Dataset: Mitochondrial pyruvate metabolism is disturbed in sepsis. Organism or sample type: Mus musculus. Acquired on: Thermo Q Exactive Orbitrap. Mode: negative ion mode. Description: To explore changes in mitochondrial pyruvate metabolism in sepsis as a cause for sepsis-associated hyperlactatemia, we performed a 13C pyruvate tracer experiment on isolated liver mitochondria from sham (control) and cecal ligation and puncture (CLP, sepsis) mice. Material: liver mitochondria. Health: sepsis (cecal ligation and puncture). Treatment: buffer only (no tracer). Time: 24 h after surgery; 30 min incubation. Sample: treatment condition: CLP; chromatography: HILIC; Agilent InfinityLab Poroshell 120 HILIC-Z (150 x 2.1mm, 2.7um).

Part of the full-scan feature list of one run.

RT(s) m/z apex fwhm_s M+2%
1431 400.325 1.0e6 31 -
1431 141.092 1.1e7 13 -
1431 270.134 6.2e6 22 -
1431 209.067 3.9e6 136 -
1431 253.155 3.2e6 26 -
1431 207.150 2.8e6 28 -
1431 129.092 1.6e6 24 -
1432 300.180 9.6e6 17 -
1432 169.123 1.1e6 17 -
1432 276.136 4.5e5 11 -
1433 213.113 7.0e6 12 -
1434 399.322 4.4e6 31 -
1434 123.082 1.5e6 16 -
1434 287.196 1.0e6 19 -
1434 285.254 6.0e5 22 -
1435 274.129 1.1e6 30 -
1435 260.149 6.0e6 14 -
1435 222.149 2.8e6 25 -
1435 225.113 6.1e5 33 -
1436 242.175 8.5e6 18 -
1436 313.212 3.0e6 20 -
1436 268.191 2.0e6 30 -
1436 299.233 6.5e5 25 -
1436 327.264 1.1e6 24 -
1436 582.449 7.1e5 11 -
1437 242.131 1.7e6 11 -
1437 192.139 1.1e6 28 -
1438 224.092 2.4e6 17 -
1438 483.307 1.7e6 12 -
1438 97.066 5.3e5 18 -
1440 196.134 5.7e6 19 -
1440 485.322 1.3e6 13 -
1440 253.191 6.1e5 19 -
1440 241.155 4.7e5 71 -
1440 484.310 5.2e5 13 -
1441 483.271 5.9e5 11 -
1442 140.108 1.6e6 19 -
1442 557.345 9.2e5 15 -
1442 197.137 7.4e5 16 -
1442 198.150 2.3e6 19 -
1442 114.092 1.6e6 21 -
1442 471.307 7.4e5 20 -
1442 278.115 5.0e5 19 -
1443 243.136 1.3e6 18 -
1443 305.134 8.3e5 16 -
1443 453.216 5.8e5 10 -
1443 324.141 1.5e6 14 -
1444 354.190 1.4e6 17 -
1444 538.321 4.8e5 11 -
1444 507.269 4.5e5 13 -
1444 342.063 4.6e6 18 -
1444 452.213 3.3e6 17 -
1444 487.292 7.0e5 11 -
1445 274.201 2.3e6 17 -
1446 242.147 2.5e6 10 -
1446 272.149 1.5e6 22 -
1446 355.258 1.5e6 14 -
1446 527.334 6.1e5 19 -
1446 338.126 4.7e5 17 -
1446 245.146 4.6e5 14 -
1446 537.318 1.6e6 11 -
1446 513.354 1.2e6 11 -
1446 453.216 5.0e5 6 -
1446 152.144 4.8e5 14 -
1448 242.133 2.7e6 16 -
1448 223.145 1.9e6 15 -
1448 242.149 6.9e5 15 -
1448 295.173 2.9e6 15 -
1448 264.123 5.9e5 11 -
1450 73.029 4.2e6 4 -
1450 270.206 1.6e6 15 -
1451 330.227 1.9e6 15 -
1451 271.084 1.0e6 129 -
1451 251.131 5.5e5 19 -
1453 240.160 1.2e7 15 -
1453 270.087 1.6e6 131 -
1453 281.186 1.4e6 31 -
1453 324.191 7.0e5 14 -
1453 522.327 5.9e5 13 -
1454 497.359 1.1e6 14 -
1454 99.009 1.0e6 140 -
1454 199.134 1.0e6 19 -
1455 469.291 9.9e6 11 4
1455 226.137 3.0e6 6 -
1455 297.180 1.6e6 19 -
1455 508.339 8.4e5 21 -
1455 553.313 5.8e5 14 -
1456 521.323 1.5e6 16 -
1456 326.159 8.2e5 50 -
1456 322.131 1.5e6 22 -
1456 226.135 1.5e6 5 -
1456 467.312 1.5e6 18 -
1456 226.157 7.6e5 7 -
1456 497.323 6.7e5 26 -
1456 497.286 4.6e5 17 -
1457 226.138 4.9e6 4 -
1457 491.273 8.3e5 11 -
1457 580.433 4.9e5 18 -
1457 264.118 4.9e5 18 -
1458 326.068 2.1e6 13 -
1458 262.121 1.4e6 23 -
1458 541.349 1.1e6 35 -
1458 226.133 8.5e5 10 -
1458 493.328 7.1e5 24 -
1458 309.150 7.0e5 19 -
1458 628.283 5.5e5 21 -
1458 455.311 1.2e6 23 -
1458 469.328 1.2e6 31 -
1458 652.490 9.9e5 16 -
1458 229.151 7.6e5 13 -
1458 284.102 6.1e5 25 -
1459 436.218 7.5e6 15 8
1459 475.278 7.3e6 15 -
1459 227.142 3.2e6 7 -
1459 406.207 9.6e5 21 -
1459 270.170 3.6e6 35 -
1460 182.155 2.9e6 16 -
1460 523.339 1.4e6 38 -
1460 324.120 1.2e6 18 -
1460 388.196 8.6e5 17 -
1460 495.343 6.6e5 23 -
1460 113.024 2.3e6 5 -
1460 284.149 1.7e6 29 -
1460 249.031 6.1e5 10 -
1460 311.121 5.7e5 20 -
1460 342.154 4.8e5 23 -
1461 226.150 4.8e6 15 8
1461 126.129 1.8e6 18 -
1461 453.313 7.1e5 14 -
1462 450.234 5.3e5 22 -
1462 456.305 4.6e5 13 -
1462 308.146 4.0e6 24 -
1462 476.282 2.1e6 15 -
1463 226.129 5.8e5 13 -
1463 226.140 4.2e6 10 -
1463 227.142 3.2e6 11 -
1463 507.344 1.1e6 26 -
1463 226.234 5.6e5 18 -
1464 437.222 8.3e5 9 -
1465 509.323 4.8e5 26 -
1466 226.152 1.9e6 17 -
1467 258.134 9.2e6 15 -
1467 226.054 1.0e6 6 -
1468 301.175 6.1e5 17 -
1468 512.334 1.7e6 14 -
1470 200.129 3.8e6 17 -
1472 539.334 1.4e6 24 -
1472 481.328 5.9e5 13 -
1474 285.181 1.5e6 27 -
1474 526.358 6.5e5 32 -
1474 241.192 4.6e5 22 -
1474 327.191 6.8e5 24 -
1476 525.354 2.0e6 33 -
1476 226.140 1.1e6 10 -
1476 574.386 7.5e5 14 -
1478 258.170 2.2e6 29 -
1478 301.248 6.3e5 23 -
1480 312.126 1.3e6 11 -
1480 328.175 1.0e6 124 -
1480 197.118 1.8e6 34 -
1481 310.165 3.2e6 31 -
1481 511.339 3.0e6 36 -
1481 292.154 9.4e5 48 -
1481 241.127 5.4e5 20 -
1481 191.108 5.3e5 17 -
1482 566.454 2.2e6 24 -
1482 370.258 5.4e5 22 -
1482 251.176 6.1e5 20 -
1483 311.168 5.6e5 30 -
1483 399.321 1.3e7 32 -
1483 142.124 4.8e6 18 -
1483 345.209 9.6e5 22 -
1483 340.303 9.5e5 30 -
1483 512.342 7.9e5 24 -
1483 166.124 6.0e5 14 -
1483 322.159 4.5e5 17 -
1484 167.071 5.9e5 22 -
1484 385.269 7.2e5 24 -
1485 227.128 1.2e7 14 -
1485 344.206 5.4e6 22 -
1485 339.300 4.3e6 33 -
1485 343.258 3.8e6 19 -
1485 567.458 7.3e5 24 -
1485 338.268 6.2e5 37 -
1485 234.113 5.7e5 18 -
1485 143.127 4.5e5 19 -
1486 320.162 1.2e6 19 -
1486 242.176 7.0e6 22 -
1486 370.185 1.4e6 20 -
1487 240.124 3.5e6 26 -
1487 400.325 2.9e6 32 -
1487 306.181 6.8e5 15 -
1488 267.179 1.4e6 42 -
1488 228.132 1.4e6 15 -
1488 270.206 1.3e6 28 -
1488 289.164 9.0e5 24 -
1488 340.138 8.7e5 13 -
1488 330.190 6.9e5 44 -
1488 372.201 5.4e5 60 -
1488 184.134 3.4e6 15 -
